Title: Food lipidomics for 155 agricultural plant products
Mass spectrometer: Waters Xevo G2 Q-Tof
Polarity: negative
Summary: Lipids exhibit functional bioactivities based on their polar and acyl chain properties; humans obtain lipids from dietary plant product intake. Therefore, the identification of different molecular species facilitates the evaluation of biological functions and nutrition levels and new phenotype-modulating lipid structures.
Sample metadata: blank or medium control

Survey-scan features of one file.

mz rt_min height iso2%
106.044 10.35 1.6e2 -
110.032 10.35 1.1e2 -
124.047 10.35 3.1e2 -
219.844 10.35 2.6e2 -
697.486 10.35 1.4e2 -
146.967 10.36 3.2e2 -
123.054 10.36 2.0e2 -
197.807 10.37 4.0e2 -
136.050 10.37 2.0e2 -
791.414 10.38 1.1e2 -
132.870 10.38 9.5e1 -
120.054 10.38 9.2e1 -
142.883 10.39 3.2e2 -
182.836 10.39 2.3e2 -
673.482 10.39 2.1e2 -
221.839 10.39 2.1e2 -
173.079 10.39 8.9e1 -
138.023 10.40 9.6e1 -
144.880 10.41 3.5e2 -
195.810 10.41 3.7e2 -
324.717 10.42 1.6e2 -
197.809 10.42 2.5e2 -
157.933 10.42 1.3e2 -
144.884 10.42 2.7e2 -
123.057 10.42 1.6e2 -
485.275 10.42 1.5e2 -
178.060 10.42 9.2e1 -
231.928 10.43 1.4e2 -
162.895 10.43 1.0e2 -
699.493 10.43 1.0e2 -
672.482 10.44 3.5e2 -
195.813 10.44 2.8e2 -
669.441 10.44 2.2e2 -
107.025 10.44 1.3e2 -
123.061 10.45 1.6e2 -
150.071 10.45 1.6e2 -
127.050 10.45 1.8e2 -
121.040 10.46 1.7e2 -
111.017 10.46 1.3e2 -
119.945 10.46 1.9e2 -
137.033 10.46 1.1e2 -
669.454 10.47 2.2e2 -
485.284 10.47 1.7e2 -
219.842 10.48 2.7e2 -
144.884 10.48 1.8e2 -
150.065 10.48 1.2e2 -
142.880 10.48 2.7e2 -
318.710 10.48 1.0e2 -
696.463 10.49 3.2e2 -
197.806 10.49 3.1e2 -
123.056 10.49 2.4e2 -
672.487 10.50 3.3e2 -
697.491 10.50 1.8e2 -
221.843 10.50 1.7e2 -
120.057 10.50 1.8e2 -
124.051 10.50 1.7e2 -
322.717 10.51 3.5e2 -
139.004 10.52 1.8e2 -
195.810 10.53 2.5e2 -
224.899 10.53 1.3e2 -
231.925 10.53 2.0e2 -
669.447 10.54 2.2e2 -
324.718 10.54 2.2e2 -
106.038 10.55 2.6e2 -
124.052 10.55 1.3e2 -
144.885 10.55 2.0e2 -
696.462 10.56 3.0e2 -
100.930 10.56 2.4e2 -
756.458 10.56 1.4e2 -
691.445 10.56 1.7e2 -
106.042 10.57 3.8e2 -
224.895 10.57 1.7e2 -
757.444 10.57 1.2e2 -
693.455 10.58 2.5e2 -
121.031 10.59 1.5e2 -
153.064 10.59 1.1e2 -
182.837 10.60 2.3e2 -
288.750 10.60 1.7e2 -
195.813 10.60 3.2e2 -
142.885 10.60 2.0e2 -
148.047 10.61 2.3e2 -
219.841 10.61 2.3e2 -
694.449 10.62 1.0e2 -
107.026 10.62 1.3e2 -
124.051 10.62 9.9e1 -
492.112 10.62 2.4e2 -
139.005 10.62 2.2e2 -
197.803 10.62 2.0e2 -
160.839 10.62 1.2e2 -
255.829 10.62 1.2e2 -
732.442 10.62 9.0e1 -
696.478 10.63 2.3e2 -
670.451 10.64 2.0e2 -
137.036 10.64 1.6e2 -
672.494 10.64 1.0e2 -
195.810 10.64 3.0e2 -
226.901 10.65 8.8e1 -
187.942 10.66 2.4e2 -
127.051 10.66 1.6e2 -
288.749 10.66 1.0e2 -
